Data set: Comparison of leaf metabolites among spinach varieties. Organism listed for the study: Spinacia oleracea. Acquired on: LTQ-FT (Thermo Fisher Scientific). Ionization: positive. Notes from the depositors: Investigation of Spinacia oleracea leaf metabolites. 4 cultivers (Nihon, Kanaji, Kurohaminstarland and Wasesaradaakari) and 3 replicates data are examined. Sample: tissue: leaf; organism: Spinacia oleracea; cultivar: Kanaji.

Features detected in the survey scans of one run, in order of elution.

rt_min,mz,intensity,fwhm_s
3.85,986.310,8.9e3,100
3.85,1360.759,8.7e3,18
3.85,405.448,7.2e3,103
3.85,117.591,3.4e3,10
3.88,188.019,1.6e4,19
3.88,829.390,1.4e4,30
3.88,189.018,1.1e4,32
3.88,1125.686,1.1e4,18
3.88,540.620,1.1e4,37
3.88,304.637,1.1e4,20
3.88,539.628,9.2e3,44
3.88,304.646,8.9e3,28
3.88,269.813,7.6e3,56
3.88,608.267,7.5e3,21
3.88,188.021,7.0e3,11
3.88,379.032,4.3e3,45
3.91,405.460,8.6e3,65
3.91,378.020,7.5e3,12
3.91,380.023,7.5e3,36
3.91,611.269,4.9e3,58
3.94,570.311,3.5e3,18
4.05,308.001,4.0e4,38
4.05,1361.765,1.1e4,46
4.05,1080.888,8.1e3,56
4.05,215.849,5.5e3,21
4.08,309.998,3.2e4,38
4.08,405.452,6.3e3,90
4.08,985.317,6.1e3,18
4.11,570.326,3.7e4,313
4.11,304.637,1.1e4,16
4.11,611.299,4.6e3,90
4.14,843.455,1.3e4,143
4.14,811.902,9.5e3,22
4.14,405.205,7.1e3,39
4.14,819.416,6.3e3,49
4.14,540.934,6.1e3,12
4.25,415.198,1.3e4,34
4.25,810.467,4.0e3,24
4.31,189.018,1.2e4,30
4.31,304.637,8.8e3,14
